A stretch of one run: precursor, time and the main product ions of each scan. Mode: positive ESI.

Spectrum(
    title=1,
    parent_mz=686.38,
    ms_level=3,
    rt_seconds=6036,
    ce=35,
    Mz=[441.3851, 442.4283, 423.2576, 554.3833, 536.3289, 342.1199, 455.2444, 395.1699, 360.2643, 667.3817, 227.1910, 526.3702, 555.4003, 396.2539, 459.2913, 537.4178, 668.4468, 508.2938, 527.4352, 328.2437, 509.3900, 424.3409],
    I=[100, 76, 56, 44, 38, 35, 32, 29, 25, 24, 22, 20, 18, 17, 17, 16, 16, 14, 14, 14, 13, 12]
)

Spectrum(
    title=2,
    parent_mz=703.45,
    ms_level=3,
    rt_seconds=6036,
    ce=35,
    Mz=[441.3745, 554.3485, 685.3857, 455.1644, 423.1124, 477.2059, 395.1723, 536.2538, 526.4938, 378.1891, 586.1190, 508.3854, 227.0640, 572.3334, 328.3670, 228.9956, 568.2889, 667.4341, 360.2228, 451.1527, 459.2520, 342.1475],
    I=[100, 85, 52, 38, 35, 30, 24, 21, 20, 19, 17, 16, 12, 12, 12, 11, 11, 10, 9, 8, 8, 7]
)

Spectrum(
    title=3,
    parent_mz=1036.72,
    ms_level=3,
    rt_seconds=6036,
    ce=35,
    Mz=[685.3942, 905.6199, 1018.6123, 877.3907, 807.4474, 659.3041, 578.0834, 774.5477, 560.3287, 436.9691, 808.4142, 572.5820, 778.0056, 826.6680, 923.4952, 991.8806, 822.3369, 447.2100, 1019.4989, 887.7517, 694.4503, 849.1902],
    I=[100, 43, 37, 31, 23, 23, 23, 20, 19, 18, 13, 13, 13, 12, 12, 12, 12, 11, 10, 10, 9, 8]
)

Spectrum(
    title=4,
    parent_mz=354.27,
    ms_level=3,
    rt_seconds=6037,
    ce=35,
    Mz=[308.3810, 326.3215, 336.2911, 280.4127, 235.6528, 253.1795, 194.2733],
    I=[100, 56, 33, 5, 5, 3, 3]
)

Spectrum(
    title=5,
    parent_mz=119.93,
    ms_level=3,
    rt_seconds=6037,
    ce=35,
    Mz=[101.8623, 73.9011],
    I=[100, 27]
)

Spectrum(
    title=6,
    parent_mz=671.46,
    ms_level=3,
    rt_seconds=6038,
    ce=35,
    Mz=[441.3445, 554.4125, 653.4878, 427.4196, 423.1708, 507.9252, 540.4578, 328.0474, 536.2334, 522.2130, 459.2213, 635.4125, 409.2204, 494.2636, 413.1772, 495.3000, 227.0119, 395.3788, 526.5214, 455.1716, 625.4805, 445.5070],
    I=[100, 47, 41, 40, 30, 25, 20, 19, 17, 15, 15, 15, 14, 14, 12, 10, 10, 9, 8, 8, 7, 7]
)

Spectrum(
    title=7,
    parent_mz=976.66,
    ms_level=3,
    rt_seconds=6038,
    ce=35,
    Mz=[653.4716, 958.4722, 817.5523, 863.2570, 877.4915, 630.8946, 748.5385, 746.4752, 536.2074, 891.2192, 409.3776, 912.8419, 931.4054, 845.2036, 607.5051, 732.5616, 550.1512, 948.5786, 891.8493, 649.6588, 634.2919, 704.4696],
    I=[100, 36, 27, 25, 25, 23, 22, 13, 13, 12, 12, 12, 12, 11, 11, 10, 9, 9, 8, 8, 8, 7]
)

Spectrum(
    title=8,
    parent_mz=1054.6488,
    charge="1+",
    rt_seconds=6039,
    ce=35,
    Mz=[703.4027, 1036.6770, 923.5743, 895.3368, 685.3881, 695.4740, 826.5002, 596.3263, 441.2878, 677.3829, 614.3440, 905.3396, 572.3810, 1035.9263, 483.3155, 792.5865, 1026.6594, 578.2993, 554.3611, 1018.6200, 711.2512, 939.1732],
    I=[100, 52, 45, 12, 11, 9, 8, 8, 8, 8, 8, 7, 7, 7, 6, 5, 5, 5, 4, 4, 3, 3]
)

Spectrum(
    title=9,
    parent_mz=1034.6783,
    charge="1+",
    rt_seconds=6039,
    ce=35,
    Mz=[685.4376, 1016.5376, 903.4388, 921.4348, 594.3556, 875.4492, 806.5654, 667.5247, 441.2637, 693.4290, 554.2941, 536.2954, 1006.4546, 675.4185, 481.1523, 885.5343, 576.3131, 790.5220, 804.4747, 508.2259, 998.7257, 463.1760],
    I=[100, 53, 27, 18, 16, 13, 11, 10, 10, 9, 9, 7, 6, 6, 6, 5, 5, 4, 4, 4, 4, 4]
)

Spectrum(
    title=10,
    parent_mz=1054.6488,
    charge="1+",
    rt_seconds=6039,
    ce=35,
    Mz=[703.3877, 704.4948, 1037.5338, 1036.5531, 923.4558, 924.4801, 895.3989, 896.4928, 596.2930, 685.3779, 614.3043, 826.5433, 695.3571, 905.4830, 441.3277, 554.2411, 572.2908, 677.3796, 696.3739, 597.3998, 906.4144, 941.5055],
    I=[100, 49, 47, 32, 29, 26, 12, 9, 8, 7, 7, 7, 7, 7, 6, 6, 6, 5, 5, 5, 5, 5]
)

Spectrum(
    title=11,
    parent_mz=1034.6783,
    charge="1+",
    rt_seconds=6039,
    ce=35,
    Mz=[685.4345, 686.5833, 1017.6467, 1016.5934, 594.2874, 903.5458, 904.4911, 922.5802, 875.5449, 921.1561, 806.5591, 667.4744, 554.3436, 441.3404, 693.3629, 921.7655, 595.3314, 876.5950, 694.3885, 807.4532, 675.4014, 481.3033],
    I=[100, 46, 39, 36, 18, 16, 15, 15, 13, 12, 11, 11, 11, 10, 10, 9, 9, 8, 7, 6, 6, 6]
)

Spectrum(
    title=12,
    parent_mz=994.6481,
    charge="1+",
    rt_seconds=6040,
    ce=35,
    Mz=[671.5007, 976.5160, 653.3052, 895.5397, 863.5599, 835.4194, 554.4081, 667.4287, 441.2829, 657.4915, 766.5077, 568.3539, 881.5193, 540.4908, 966.5692, 877.5339, 764.4523, 958.5339, 845.5160, 817.4774, 635.4117, 522.3247],
    I=[100, 62, 18, 15, 15, 11, 10, 9, 9, 9, 8, 8, 8, 6, 6, 5, 5, 5, 4, 4, 4, 4]
)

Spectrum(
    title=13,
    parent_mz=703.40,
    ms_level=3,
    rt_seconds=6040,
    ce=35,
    Mz=[441.3359, 395.2224, 554.3976, 536.2574, 508.4293, 227.1087, 685.4177, 423.1732, 459.2850, 378.2027, 455.1882, 228.8905, 590.4661, 572.4171, 342.1671, 328.1560, 477.2827, 326.0434, 526.5935, 586.3889, 413.4136, 509.4083],
    I=[100, 69, 43, 32, 27, 26, 26, 25, 19, 17, 17, 15, 14, 14, 13, 11, 9, 9, 9, 7, 7, 7]
)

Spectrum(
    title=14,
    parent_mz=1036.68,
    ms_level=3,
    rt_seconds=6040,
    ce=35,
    Mz=[685.6281, 905.5944, 808.4712, 659.4924, 1018.6812, 923.6147, 949.4855, 677.4586, 807.4608, 920.4226, 990.7538, 877.6174, 446.9805, 560.1881, 887.7800, 746.5005, 419.4454, 684.6752, 578.5037, 921.2996, 789.4801, 902.4513],
    I=[100, 32, 31, 29, 29, 20, 18, 17, 17, 16, 15, 12, 11, 11, 9, 9, 9, 8, 8, 8, 7, 7]
)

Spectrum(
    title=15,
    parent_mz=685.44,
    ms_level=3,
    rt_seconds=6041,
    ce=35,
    Mz=[441.2687, 554.3588, 536.3715, 667.5394, 395.2604, 423.1592, 526.2711, 508.3517, 326.0504, 459.2786, 342.1290, 227.0782, 455.1702, 568.3316, 360.1366, 507.7177, 328.1060, 572.6533, 639.5028, 199.2866, 413.3265, 340.2027],
    I=[100, 56, 32, 29, 23, 18, 16, 15, 14, 12, 11, 11, 9, 9, 7, 7, 6, 5, 5, 4, 4, 3]
)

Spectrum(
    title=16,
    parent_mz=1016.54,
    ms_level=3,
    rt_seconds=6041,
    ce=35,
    Mz=[667.5433, 998.7590, 903.4956, 657.3091, 885.4781, 988.4991, 558.2776, 875.7440, 772.4500, 673.5422, 554.4133, 970.8026, 463.4492, 943.3397, 812.1263, 929.6903, 787.8638, 788.5985, 858.3772, 857.4845, 445.1783, 323.9826],
    I=[100, 55, 46, 43, 37, 18, 16, 16, 14, 14, 13, 12, 12, 11, 11, 10, 10, 10, 9, 9, 9, 8]
)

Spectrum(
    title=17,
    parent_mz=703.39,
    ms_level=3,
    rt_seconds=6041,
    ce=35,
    Mz=[554.3474, 441.3091, 423.1552, 685.5622, 455.2021, 572.2413, 477.3412, 395.3746, 508.1776, 227.0239, 536.2833, 526.3472, 459.3626, 509.2167, 586.4653, 667.3619, 328.2433, 378.1459, 342.0291, 568.1948, 527.2556, 473.4323],
    I=[100, 90, 39, 27, 22, 19, 19, 18, 17, 14, 13, 13, 10, 10, 9, 9, 9, 8, 8, 8, 8, 7]
)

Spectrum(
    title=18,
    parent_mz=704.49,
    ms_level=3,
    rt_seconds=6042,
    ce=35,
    Mz=[442.2844, 555.3793, 441.2577, 395.2089, 379.0043, 587.1934, 459.3326, 396.1427, 686.2339, 424.0512, 413.3941, 456.0815, 342.9770, 527.6066, 686.8532, 508.2016, 263.1262, 346.2693, 573.5237, 569.2592, 554.2368, 423.0034],
    I=[100, 80, 70, 68, 65, 44, 43, 41, 41, 40, 39, 34, 33, 33, 33, 30, 29, 27, 25, 24, 23, 22]
)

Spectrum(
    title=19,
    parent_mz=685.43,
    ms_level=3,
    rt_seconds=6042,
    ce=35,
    Mz=[441.3291, 554.4101, 667.5612, 395.1498, 423.0081, 455.2165, 526.3890, 281.1668, 508.1797, 360.1450, 536.2615, 342.1297, 229.0356, 459.2925, 509.3402, 568.6080, 198.9004, 226.8389, 326.2645, 649.2952, 328.2075, 572.5183],
    I=[100, 96, 55, 34, 31, 25, 21, 21, 21, 19, 18, 18, 18, 15, 14, 14, 13, 12, 11, 9, 8, 8]
)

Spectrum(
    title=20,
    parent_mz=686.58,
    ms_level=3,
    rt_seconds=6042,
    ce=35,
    Mz=[555.2926, 442.2853, 527.5607, 441.1624, 509.3119, 460.3730, 456.4064, 520.3621, 537.2945, 526.2599, 227.0446, 342.2092, 455.3494, 423.2319, 202.0606, 396.2475, 668.2952, 424.3244, 406.3954, 395.1304, 229.2002, 296.1425],
    I=[100, 68, 51, 39, 20, 19, 19, 17, 16, 15, 14, 13, 13, 13, 12, 11, 10, 10, 9, 9, 9, 9]
)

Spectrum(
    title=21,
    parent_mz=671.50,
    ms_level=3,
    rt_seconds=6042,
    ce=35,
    Mz=[441.3727, 554.3118, 653.4860, 423.0465, 540.4399, 427.3262, 522.3351, 445.3140, 328.0908, 227.1099, 536.1722, 495.4251, 455.0547, 394.6619, 395.3551, 508.1612, 526.4162, 635.4370, 572.6182, 229.0758, 494.0249, 409.2466],
    I=[100, 43, 38, 36, 33, 31, 22, 16, 15, 12, 12, 10, 10, 10, 9, 9, 9, 8, 8, 8, 7, 7]
)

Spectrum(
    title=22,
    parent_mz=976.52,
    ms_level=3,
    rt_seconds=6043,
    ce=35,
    Mz=[653.4795, 958.7354, 817.4377, 631.3945, 746.4179, 845.6263, 877.2880, 649.3853, 859.5975, 635.4889, 748.7031, 958.1340, 532.2733, 863.5829, 405.2136, 948.4944, 518.0046, 719.4710, 427.3673, 764.6181, 522.4255, 718.2559],
    I=[100, 53, 44, 41, 33, 28, 25, 23, 23, 19, 15, 15, 14, 14, 14, 13, 11, 10, 9, 7, 7, 7]
)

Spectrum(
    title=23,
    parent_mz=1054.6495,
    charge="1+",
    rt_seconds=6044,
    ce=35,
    Mz=[703.4082, 1036.6938, 923.5813, 895.4043, 695.3895, 596.3350, 826.4822, 685.3832, 441.2586, 572.4346, 941.4403, 1035.9534, 905.6078, 554.3705, 677.4292, 1026.6726, 810.3536, 578.2881, 792.5358, 483.2341, 614.4585, 808.4845],
    I=[100, 53, 29, 12, 11, 9, 9, 8, 7, 7, 7, 6, 6, 6, 5, 5, 5, 5, 5, 5, 4, 3]
)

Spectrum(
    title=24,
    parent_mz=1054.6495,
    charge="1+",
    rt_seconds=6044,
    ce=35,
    Mz=[703.4105, 1036.5847, 704.3887, 1037.5255, 923.4595, 924.4933, 685.4854, 572.2465, 441.2689, 695.4529, 895.3907, 896.5342, 596.3219, 614.3269, 906.3822, 905.4623, 826.4910, 483.2071, 554.3391, 941.6273, 597.3096, 677.3707],
    I=[100, 41, 37, 28, 25, 20, 13, 12, 11, 11, 9, 8, 8, 8, 8, 7, 7, 7, 6, 6, 5, 5]
)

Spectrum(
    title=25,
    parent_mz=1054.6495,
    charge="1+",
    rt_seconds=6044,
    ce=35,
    Mz=[704.4736, 1038.6112, 705.4400, 703.3489, 812.5541, 925.6201, 1037.5590, 924.5443, 707.4977, 943.6492, 695.5931, 615.4811, 696.5251, 828.4790, 923.4314, 907.5200, 897.5350, 697.4692, 1028.6274, 906.7168, 441.2815, 463.3553],
    I=[100, 97, 68, 46, 43, 43, 40, 40, 39, 26, 14, 13, 11, 11, 11, 11, 10, 10, 10, 10, 9, 9]
)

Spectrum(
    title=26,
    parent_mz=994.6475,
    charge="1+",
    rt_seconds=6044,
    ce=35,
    Mz=[671.4642, 976.5554, 672.5341, 653.3704, 657.4346, 895.5144, 863.4304, 667.3695, 977.6650, 554.3282, 835.4160, 441.2741, 568.2669, 881.5732, 540.3346, 635.4023, 764.3392, 877.4872, 766.5691, 649.4304, 536.3014, 958.4990],
    I=[100, 54, 16, 14, 13, 12, 12, 11, 10, 8, 8, 8, 7, 7, 6, 5, 5, 5, 5, 5, 4, 4]
)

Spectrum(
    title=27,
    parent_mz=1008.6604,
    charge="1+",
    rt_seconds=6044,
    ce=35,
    Mz=[686.4615, 991.5814, 992.6418, 685.4451, 878.4874, 896.5256, 687.5577, 668.4573, 569.3317, 672.4655, 897.4908, 850.4812, 879.4681, 781.5314, 568.2795, 442.2121, 851.5299, 456.2036, 441.3073, 667.4986, 555.3715, 894.5385],
    I=[100, 73, 65, 52, 45, 41, 39, 28, 25, 22, 22, 18, 18, 18, 13, 13, 12, 12, 11, 11, 10, 10]
)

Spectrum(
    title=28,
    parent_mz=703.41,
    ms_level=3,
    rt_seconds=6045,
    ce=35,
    Mz=[441.2773, 554.2995, 423.1812, 459.2451, 572.3099, 685.3571, 526.4236, 395.2675, 536.3364, 667.6534, 455.2039, 477.3538, 328.0939, 508.4280, 342.1231, 378.2850, 589.9849, 227.0141, 413.1719, 344.0240, 325.9823, 281.3655],
    I=[100, 52, 38, 37, 26, 22, 22, 14, 12, 12, 12, 11, 10, 9, 9, 8, 8, 8, 7, 6, 6, 5]
)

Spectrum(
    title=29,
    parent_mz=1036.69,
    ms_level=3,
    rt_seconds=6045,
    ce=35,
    Mz=[685.5275, 1018.6392, 905.4633, 923.5774, 572.3169, 808.5970, 895.4551, 659.3391, 877.6044, 774.4382, 949.5916, 887.7747, 826.6169, 887.1219, 920.7087, 677.0364, 554.3041, 600.3713, 447.3813, 677.6398, 859.5908, 991.3711],
    I=[100, 46, 45, 40, 34, 32, 19, 19, 18, 18, 17, 17, 14, 12, 11, 11, 11, 11, 11, 11, 10, 8]
)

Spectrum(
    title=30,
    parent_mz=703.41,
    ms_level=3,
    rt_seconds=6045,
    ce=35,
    Mz=[441.4014, 554.3370, 459.3369, 685.5898, 572.1219, 536.3621, 395.3351, 684.9689, 423.1060, 526.0604, 473.2070, 281.2526, 437.3650, 527.0568, 477.4526, 229.2485, 455.2509, 508.2788, 328.1144, 413.2595, 667.5100, 509.3840],
    I=[100, 78, 61, 45, 45, 24, 23, 22, 21, 20, 20, 18, 17, 17, 16, 15, 14, 13, 13, 12, 11, 10]
)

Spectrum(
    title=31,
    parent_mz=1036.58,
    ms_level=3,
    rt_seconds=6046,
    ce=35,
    Mz=[1018.6501, 685.4290, 923.4264, 877.4698, 774.5149, 806.2932, 365.2808, 905.5612, 807.0774, 1008.5896, 695.6841, 857.8031, 887.3678, 465.1117, 441.4797, 895.1323, 659.2968, 694.4807, 335.3322, 790.6451, 459.2667, 808.7764],
    I=[100, 89, 73, 54, 52, 49, 47, 44, 37, 34, 29, 26, 26, 24, 23, 20, 19, 18, 18, 17, 16, 15]
)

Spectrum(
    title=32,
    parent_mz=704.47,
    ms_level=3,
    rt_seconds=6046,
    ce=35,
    Mz=[442.3013, 686.4355, 573.3868, 555.4284, 441.3789, 537.0185, 460.3111, 527.5662, 424.2557, 378.2879, 346.7163, 456.4261, 526.0413, 508.9594, 395.4048, 644.2335, 610.6431, 455.1203, 432.2388, 591.4366, 328.8274, 332.6462],
    I=[100, 49, 47, 42, 35, 24, 23, 21, 19, 16, 14, 13, 12, 12, 11, 11, 10, 9, 9, 8, 8, 8]
)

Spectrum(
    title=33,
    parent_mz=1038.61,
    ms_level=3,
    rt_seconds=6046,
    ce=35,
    Mz=[925.6223, 776.3246, 687.6171, 574.6205, 861.3453, 906.9326, 661.5364, 907.8619, 1020.7797, 686.4537, 790.4559, 794.6105, 396.4626, 953.7744, 697.6368, 685.3652, 951.6162, 940.7924, 419.1346, 893.3713, 810.3981, 809.4563],
    I=[100, 43, 40, 34, 33, 32, 29, 25, 25, 23, 23, 19, 19, 19, 18, 18, 16, 16, 15, 14, 13, 13]
)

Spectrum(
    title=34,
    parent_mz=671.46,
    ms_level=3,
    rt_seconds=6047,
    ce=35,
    Mz=[441.2270, 554.3472, 653.4368, 427.3437, 540.4921, 395.1490, 445.3923, 526.4853, 328.1142, 423.3003, 508.0391, 494.3096, 536.2861, 635.4946, 459.2678, 455.2073, 509.3465, 558.4094, 346.2891, 228.9677, 495.2966, 227.1121],
    I=[100, 25, 20, 19, 17, 14, 11, 11, 11, 10, 10, 10, 9, 9, 7, 6, 6, 6, 6, 5, 5, 4]
)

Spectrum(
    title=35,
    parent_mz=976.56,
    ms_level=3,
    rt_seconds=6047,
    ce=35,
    Mz=[653.5264, 958.6160, 877.5456, 863.5735, 845.4484, 639.4788, 532.3331, 746.4459, 649.4045, 817.3879, 948.5745, 409.1991, 859.4323, 631.5252, 748.5322, 550.2770, 518.2605, 494.4819, 617.3181, 764.6803, 536.4180, 540.4311],
    I=[100, 38, 35, 28, 23, 23, 20, 20, 18, 17, 16, 14, 13, 12, 12, 11, 10, 6, 6, 6, 6, 6]
)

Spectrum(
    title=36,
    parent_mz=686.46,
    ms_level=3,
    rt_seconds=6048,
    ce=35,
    Mz=[441.3400, 442.3715, 668.5248, 555.4496, 423.1447, 509.2807, 554.4608, 395.3903, 396.3181, 456.2050, 537.4024, 229.3567, 573.5543, 527.5255, 455.2299, 536.1019, 424.1914, 650.3279, 460.2318, 667.8693, 329.2507, 341.4932],
    I=[100, 85, 54, 47, 40, 35, 33, 29, 20, 19, 16, 16, 14, 13, 13, 13, 12, 12, 12, 10, 9, 9]
)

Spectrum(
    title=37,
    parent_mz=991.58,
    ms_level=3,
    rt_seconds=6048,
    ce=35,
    Mz=[860.2334, 973.4773, 832.6521, 667.7184, 631.9189, 878.6135, 668.4651, 963.5865, 747.4631, 650.5165, 906.6224, 762.5717, 746.0753, 532.3278, 765.4691, 733.6660, 554.8770, 322.4060, 573.4179, 441.1282, 632.6907, 639.1162],
    I=[100, 88, 79, 75, 71, 70, 67, 63, 45, 41, 35, 26, 24, 21, 21, 18, 18, 17, 17, 17, 14, 14]
)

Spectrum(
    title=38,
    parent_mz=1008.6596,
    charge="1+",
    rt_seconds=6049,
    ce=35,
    Mz=[685.4357, 990.6122, 895.4542, 667.4126, 877.5083, 568.3734, 849.4603, 764.3714, 657.4383, 649.4184, 780.4868, 671.5348, 554.4406, 441.2698, 455.1920, 536.2865, 980.6437, 550.3241, 782.1353, 342.2387, 508.0838, 859.5312],
    I=[100, 59, 31, 28, 21, 17, 17, 12, 11, 10, 10, 9, 9, 9, 8, 5, 5, 4, 4, 4, 4, 4]
)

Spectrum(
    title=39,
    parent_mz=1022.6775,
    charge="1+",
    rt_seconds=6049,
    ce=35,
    Mz=[685.5172, 1004.5793, 909.5918, 891.6095, 863.3907, 582.4276, 681.3572, 441.2302, 554.3788, 667.5756, 794.4392, 469.1704, 778.3965, 536.3279, 873.3041, 994.5865, 663.4619, 986.5070, 564.3290, 699.4738, 395.2576, 796.4164],
    I=[100, 53, 21, 20, 14, 13, 11, 10, 10, 10, 9, 7, 5, 5, 5, 5, 4, 4, 4, 4, 4, 4]
)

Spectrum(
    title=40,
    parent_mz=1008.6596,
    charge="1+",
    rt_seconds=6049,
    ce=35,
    Mz=[685.4548, 990.5525, 667.3887, 877.4357, 895.5645, 686.5378, 568.2994, 991.6622, 849.4508, 764.3574, 780.4840, 441.3281, 671.4022, 657.4594, 455.1860, 554.3757, 649.4536, 878.4977, 980.6855, 508.1911, 550.3810, 781.6064],
    I=[100, 56, 29, 23, 23, 18, 17, 16, 14, 11, 10, 10, 10, 9, 9, 8, 7, 7, 6, 5, 5, 5]
)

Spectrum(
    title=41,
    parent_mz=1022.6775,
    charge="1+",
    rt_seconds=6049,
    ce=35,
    Mz=[685.4259, 1004.6022, 891.4067, 909.5853, 686.5293, 582.2931, 863.4742, 1005.6858, 681.3881, 667.4287, 554.3472, 441.3126, 794.5798, 892.4438, 663.3141, 778.2920, 536.3152, 469.2064, 994.5095, 564.3140, 910.6224, 907.4462],
    I=[100, 44, 22, 16, 14, 14, 14, 14, 11, 10, 10, 9, 9, 7, 6, 6, 6, 6, 5, 5, 4, 4]
)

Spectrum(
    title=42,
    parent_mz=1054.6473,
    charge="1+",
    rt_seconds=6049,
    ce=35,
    Mz=[703.3811, 1036.5564, 704.4189, 1037.5667, 923.4950, 941.5731, 924.5387, 596.2926, 685.3942, 572.2770, 695.4150, 905.4956, 614.3740, 483.2859, 895.4189, 459.2487, 942.6622, 597.4069, 554.2991, 826.5929, 578.3645, 906.6021],
    I=[100, 43, 39, 28, 24, 15, 15, 13, 13, 12, 10, 9, 9, 8, 8, 7, 6, 6, 6, 6, 6, 6]
)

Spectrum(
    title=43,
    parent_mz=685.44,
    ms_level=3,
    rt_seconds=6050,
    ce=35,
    Mz=[441.3447, 554.3838, 395.1795, 667.5059, 508.1564, 536.1664, 423.1209, 455.1975, 459.2287, 526.3715, 342.2111, 509.2565, 568.2496, 227.1574, 326.2003, 572.2936, 639.4985, 229.1751, 413.3885, 328.2041, 360.2716, 550.5158],
    I=[100, 53, 25, 24, 23, 22, 21, 15, 14, 14, 12, 12, 9, 8, 8, 8, 7, 7, 6, 5, 5, 4]
)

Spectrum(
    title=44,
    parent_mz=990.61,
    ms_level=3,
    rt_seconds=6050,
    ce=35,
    Mz=[667.4362, 746.3636, 877.5636, 831.4846, 859.5238, 762.5671, 972.6794, 532.1345, 550.4413, 649.4454, 631.3405, 419.2628, 761.6652, 973.5361, 639.6268, 653.3492, 903.5641, 780.1357, 905.9043, 858.5302, 648.4453, 621.6952],
    I=[100, 38, 36, 29, 29, 27, 25, 22, 20, 16, 15, 14, 10, 10, 8, 8, 8, 7, 7, 6, 5, 5]
)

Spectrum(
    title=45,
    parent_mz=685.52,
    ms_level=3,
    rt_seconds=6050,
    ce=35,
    Mz=[441.3445, 554.4243, 667.4331, 423.1851, 395.1536, 536.1566, 455.0934, 526.3984, 227.0746, 459.3655, 649.3026, 326.2283, 508.0352, 328.2100, 568.1981, 360.0659, 413.2203, 342.0708, 639.6443, 622.3201, 509.3951, 437.0011],
    I=[100, 58, 33, 26, 23, 22, 21, 21, 17, 14, 14, 13, 13, 12, 8, 8, 7, 7, 7, 6, 5, 5]
)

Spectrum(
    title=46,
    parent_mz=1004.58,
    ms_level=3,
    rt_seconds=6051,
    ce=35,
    Mz=[667.4945, 645.3236, 986.6968, 845.4458, 891.5692, 873.6245, 776.6584, 546.1952, 451.4478, 663.4860, 395.1488, 662.4748, 863.6086, 760.7897, 649.5036, 917.6415, 828.4930, 905.6882, 846.4114, 872.9315, 760.1212, 732.6208],
    I=[100, 76, 69, 50, 27, 26, 22, 22, 21, 17, 14, 14, 13, 11, 11, 10, 9, 9, 9, 9, 9, 8]
)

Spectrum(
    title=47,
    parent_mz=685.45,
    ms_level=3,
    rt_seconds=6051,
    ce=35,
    Mz=[441.2394, 554.3463, 423.1843, 667.4720, 536.2606, 455.2742, 459.2042, 395.2036, 526.2996, 508.2393, 342.0530, 568.2266, 227.0771, 328.1886, 360.1370, 325.8883, 639.3654, 509.3370, 622.5394, 649.6155, 491.2957, 572.1466],
    I=[100, 57, 44, 32, 28, 26, 22, 16, 15, 15, 14, 13, 13, 10, 9, 9, 9, 9, 7, 6, 5, 5]
)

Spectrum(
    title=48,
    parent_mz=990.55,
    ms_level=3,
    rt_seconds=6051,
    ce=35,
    Mz=[667.5341, 877.5586, 972.5776, 746.2617, 631.3776, 762.6368, 831.4347, 532.2976, 859.3064, 568.4625, 761.8110, 649.6567, 647.6035, 891.4025, 653.4346, 437.4441, 639.6246, 778.8064, 550.2911, 813.7877, 441.4884, 764.2380],
    I=[100, 63, 46, 46, 37, 36, 35, 28, 18, 16, 16, 13, 10, 10, 10, 10, 9, 8, 8, 8, 7, 7]
)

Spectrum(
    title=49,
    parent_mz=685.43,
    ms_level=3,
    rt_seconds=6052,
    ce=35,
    Mz=[441.2209, 554.3941, 667.4807, 423.0948, 536.3053, 508.1198, 395.2326, 455.2347, 509.2194, 459.1359, 226.9586, 342.1880, 526.4127, 328.1616, 649.4210, 360.1658, 326.2914, 568.2668, 572.4106, 281.2226, 639.5563, 228.9485],
    I=[100, 75, 42, 36, 31, 28, 27, 26, 18, 16, 16, 15, 13, 13, 12, 10, 10, 9, 6, 6, 6, 5]
)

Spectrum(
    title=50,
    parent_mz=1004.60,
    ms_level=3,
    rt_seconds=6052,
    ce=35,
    Mz=[667.4805, 873.4976, 760.5192, 891.4011, 986.5122, 845.2550, 775.1363, 645.4086, 776.5127, 546.0651, 649.2798, 554.4821, 423.3114, 663.6047, 433.4257, 976.6041, 794.5001, 732.3932, 778.3398, 888.9009, 451.2996, 958.6052],
    I=[100, 50, 37, 31, 26, 23, 19, 19, 18, 13, 12, 11, 11, 9, 8, 8, 8, 8, 8, 8, 8, 7]
)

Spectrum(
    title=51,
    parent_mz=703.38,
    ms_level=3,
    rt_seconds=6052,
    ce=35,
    Mz=[459.3737, 572.2598, 441.2442, 685.4997, 526.2497, 554.2056, 395.4160, 413.0219, 328.2440, 378.2086, 473.1653, 379.4101, 527.3622, 245.0276, 537.6949, 422.9726, 358.1528, 396.2477, 573.0406, 590.3145, 342.0045, 427.3098],
    I=[100, 79, 66, 30, 29, 29, 20, 19, 18, 17, 15, 13, 13, 13, 10, 9, 8, 8, 8, 7, 7, 7]
)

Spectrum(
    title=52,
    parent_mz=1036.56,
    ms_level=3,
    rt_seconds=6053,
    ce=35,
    Mz=[685.2737, 905.5156, 1018.5458, 792.5055, 774.6576, 808.4030, 1008.6571, 877.2550, 923.4655, 920.4601, 447.4168, 677.4012, 419.1209, 639.5587, 578.3400, 887.5139, 906.6772, 572.4357, 695.3620, 789.7869, 465.5014, 859.3713],
    I=[100, 67, 51, 43, 38, 36, 25, 25, 25, 24, 20, 17, 16, 15, 15, 15, 13, 13, 13, 12, 12, 11]
)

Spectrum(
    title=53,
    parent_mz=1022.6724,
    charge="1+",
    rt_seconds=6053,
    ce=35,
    Mz=[685.4152, 1004.5966, 891.4087, 909.5923, 863.5004, 582.3290, 554.3685, 681.4335, 667.4675, 794.5710, 441.3067, 469.2324, 564.3538, 778.4180, 536.2440, 873.5082, 663.3575, 994.7704, 796.3171, 986.5708, 451.2306, 760.3956],
    I=[100, 53, 22, 19, 16, 12, 11, 10, 10, 10, 8, 7, 7, 6, 5, 4, 4, 4, 4, 4, 3, 3]
)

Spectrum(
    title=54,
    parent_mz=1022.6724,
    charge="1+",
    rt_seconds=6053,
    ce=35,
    Mz=[685.4523, 1004.5967, 891.4670, 909.5576, 582.2993, 863.3517, 686.4381, 681.3765, 1005.5951, 441.2911, 794.5171, 667.4312, 554.3199, 778.2763, 469.1636, 564.2961, 663.3638, 536.3288, 892.4927, 910.6176, 873.4390, 994.6146],
    I=[100, 53, 24, 18, 14, 14, 12, 12, 11, 10, 10, 10, 9, 7, 6, 6, 6, 5, 5, 5, 4, 4]
)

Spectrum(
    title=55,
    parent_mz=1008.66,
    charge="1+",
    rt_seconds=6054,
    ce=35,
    Mz=[685.4408, 990.5397, 667.5068, 895.4561, 877.5428, 671.5003, 849.4205, 568.3298, 780.4487, 649.4097, 554.3412, 657.5293, 441.3362, 550.3131, 536.2269, 455.2446, 764.4331, 980.6320, 782.4183, 437.2610, 859.4857, 972.6304],
    I=[100, 63, 27, 26, 21, 19, 17, 16, 13, 10, 9, 9, 8, 8, 7, 7, 6, 6, 5, 4, 4, 4]
)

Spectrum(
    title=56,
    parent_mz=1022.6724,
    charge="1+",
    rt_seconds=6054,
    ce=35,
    Mz=[686.4567, 1006.6482, 685.5724, 687.5347, 1005.6082, 892.5668, 910.5544, 893.5433, 583.2985, 891.9298, 582.3220, 441.3823, 795.4572, 911.5448, 864.4908, 796.3857, 682.4357, 668.4572, 555.4485, 865.4656, 470.2497, 565.3090],
    I=[100, 60, 56, 49, 48, 22, 22, 21, 19, 14, 14, 13, 13, 12, 12, 12, 12, 11, 11, 11, 9, 9]
)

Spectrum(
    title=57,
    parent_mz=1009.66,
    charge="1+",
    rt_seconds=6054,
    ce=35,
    Mz=[685.4796, 991.5934, 686.4382, 990.5527, 896.5166, 878.5045, 667.3499, 568.2916, 877.5107, 668.4077, 895.5968, 850.5836, 781.4762, 671.4803, 569.2625, 672.5296, 649.3659, 441.2944, 849.4718, 554.3578, 455.2209, 650.4598],
    I=[100, 75, 58, 35, 25, 24, 22, 20, 20, 19, 15, 15, 15, 13, 12, 12, 12, 11, 11, 11, 11, 10]
)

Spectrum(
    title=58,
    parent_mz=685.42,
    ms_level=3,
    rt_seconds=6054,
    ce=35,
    Mz=[441.2504, 554.3056, 667.3503, 536.3177, 423.1417, 395.2745, 455.2906, 508.1143, 328.1135, 227.0354, 342.1582, 360.3036, 509.1536, 459.3561, 526.3715, 568.4920, 649.4432, 229.1111, 639.2551, 326.2155, 572.6041, 438.9450],
    I=[100, 45, 34, 27, 17, 17, 17, 15, 14, 12, 11, 10, 8, 8, 7, 6, 6, 6, 4, 4, 4, 4]
)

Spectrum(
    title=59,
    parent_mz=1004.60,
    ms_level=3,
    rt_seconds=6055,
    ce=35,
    Mz=[667.5013, 986.6266, 760.4967, 645.3639, 873.5060, 776.5837, 891.7012, 662.2247, 775.4535, 863.4214, 663.3048, 546.3373, 844.9574, 845.5925, 917.4878, 603.5928, 794.6025, 976.7657, 905.6082, 649.5118, 940.5750, 554.5425],
    I=[100, 62, 43, 38, 38, 37, 31, 29, 28, 21, 16, 15, 14, 14, 13, 10, 9, 8, 8, 8, 8, 8]
)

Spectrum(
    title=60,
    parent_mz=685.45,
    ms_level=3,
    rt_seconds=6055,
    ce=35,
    Mz=[441.2820, 554.3771, 423.2040, 536.2963, 667.4770, 395.1403, 508.2233, 459.2582, 455.2591, 649.5965, 526.4385, 328.2225, 360.2637, 509.3193, 342.1130, 568.0569, 437.1219, 572.3935, 226.7996, 413.2490, 324.2896, 325.4509],
    I=[100, 36, 34, 23, 23, 20, 18, 15, 15, 11, 8, 7, 6, 5, 5, 5, 4, 4, 4, 4, 4, 4]
)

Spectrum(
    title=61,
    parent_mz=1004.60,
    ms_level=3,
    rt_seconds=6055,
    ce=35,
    Mz=[667.3831, 986.5280, 845.3333, 891.6106, 873.5420, 645.4287, 976.7722, 546.3047, 760.2076, 433.1959, 451.2932, 760.8836, 554.2798, 775.3826, 517.8491, 987.5028, 518.6215, 776.4144, 919.6864, 663.4514, 681.5248, 905.6924],
    I=[100, 78, 36, 28, 28, 27, 22, 21, 19, 18, 17, 14, 11, 11, 11, 10, 10, 10, 9, 9, 9, 9]
)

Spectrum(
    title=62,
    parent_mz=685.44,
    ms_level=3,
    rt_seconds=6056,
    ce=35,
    Mz=[441.3284, 554.3308, 667.4909, 395.2304, 423.1022, 455.2658, 536.3955, 229.1748, 568.3335, 572.4919, 326.0501, 360.2177, 342.0845, 227.0289, 328.1283, 639.5744, 459.2561, 508.1319, 281.0173, 394.5822, 509.3502, 526.1116],
    I=[100, 49, 34, 31, 24, 21, 20, 16, 11, 11, 10, 9, 9, 8, 8, 8, 7, 7, 6, 5, 5, 4]
)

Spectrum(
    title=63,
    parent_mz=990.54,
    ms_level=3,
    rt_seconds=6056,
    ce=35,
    Mz=[667.6023, 859.4070, 631.3625, 972.7649, 831.4595, 762.5670, 877.3252, 962.6775, 653.3750, 649.3221, 746.4147, 423.2050, 532.2416, 554.3985, 419.2394, 780.7643, 891.5118, 973.7169, 437.1270, 408.9511, 350.3000, 621.5580],
    I=[100, 63, 58, 48, 35, 31, 30, 30, 25, 22, 19, 17, 17, 16, 15, 14, 11, 10, 10, 10, 9, 8]
)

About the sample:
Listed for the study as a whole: food metagenome, blank sample
MS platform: LTQ-FT (Thermo Fisher Scientific)
Run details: food: Natto; organism: food metagenome
Dataset: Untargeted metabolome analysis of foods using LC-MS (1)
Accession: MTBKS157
